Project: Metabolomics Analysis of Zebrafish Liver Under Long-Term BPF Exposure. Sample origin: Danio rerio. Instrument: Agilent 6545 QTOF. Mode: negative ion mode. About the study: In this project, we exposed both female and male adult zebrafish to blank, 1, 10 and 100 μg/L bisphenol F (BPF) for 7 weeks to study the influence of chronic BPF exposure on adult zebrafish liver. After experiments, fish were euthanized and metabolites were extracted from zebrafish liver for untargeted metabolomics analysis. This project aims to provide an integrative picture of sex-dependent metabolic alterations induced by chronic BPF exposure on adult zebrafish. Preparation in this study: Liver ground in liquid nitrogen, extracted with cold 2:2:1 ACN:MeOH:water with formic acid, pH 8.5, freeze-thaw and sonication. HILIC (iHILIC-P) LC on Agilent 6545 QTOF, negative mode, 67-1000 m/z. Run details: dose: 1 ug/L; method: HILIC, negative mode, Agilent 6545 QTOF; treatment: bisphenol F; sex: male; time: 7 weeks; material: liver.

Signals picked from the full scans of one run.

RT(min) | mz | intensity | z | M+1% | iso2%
1.66 | 272.9 | 3.3e2 | - | - | -
1.68 | 136.0 | 7.8e2 | - | - | -
1.68 | 293.2 | 6.7e2 | - | - | -
1.69 | 101.0 | 9.3e2 | - | - | -
1.69 | 167.1 | 6.7e2 | - | - | -
1.69 | 213.1 | 6.4e2 | - | - | -
1.69 | 820.6 | 6.2e2 | - | - | -
1.69 | 966.0 | 3.5e2 | - | - | -
1.71 | 866.5 | 1.1e3 | 1 | 48 | 23
1.71 | 256.1 | 5.5e2 | - | - | -
1.71 | 203.9 | 4.6e2 | - | - | -
1.71 | 762.5 | 3.7e2 | - | - | -
1.73 | 205.9 | 4.7e2 | - | - | -
1.73 | 239.1 | 4.3e2 | - | - | -
1.73 | 790.5 | 3.6e2 | - | - | -
1.74 | 166.1 | 8.9e3 | - | - | -
1.74 | 311.2 | 1.7e3 | 1 | 21 | -
1.74 | 325.2 | 1.2e3 | 1 | 24 | -
1.74 | 742.4 | 6.0e2 | - | - | -
1.74 | 168.1 | 4.5e2 | - | - | -
1.76 | 531.3 | 2.5e4 | 1 | 21 | 5
1.76 | 198.0 | 5.0e2 | - | - | -
1.76 | 150.0 | 4.1e2 | - | - | -
1.76 | 885.5 | 3.2e2 | - | - | -
1.78 | 114.9 | 5.1e3 | - | - | -
1.78 | 134.0 | 1.3e3 | - | - | -
1.78 | 498.3 | 7.9e2 | - | - | -
1.78 | 297.2 | 7.5e2 | - | - | -
1.78 | 199.0 | 7.1e2 | - | - | -
1.78 | 763.6 | 5.9e2 | - | - | -
1.78 | 834.5 | 3.5e2 | - | - | -
1.79 | 249.0 | 1.1e5 | 1 | 1 | -
1.79 | 242.0 | 8.8e3 | 1 | 10 | -
1.79 | 116.9 | 2.9e3 | 1 | 11 | -
1.79 | 113.0 | 1.7e3 | - | - | -
1.79 | 258.9 | 9.4e2 | - | - | -
1.79 | 97.0 | 6.4e2 | - | - | -
1.79 | 143.1 | 5.1e2 | - | - | -
1.79 | 381.2 | 3.5e2 | - | - | -
1.81 | 183.0 | 1.1e3 | - | - | -
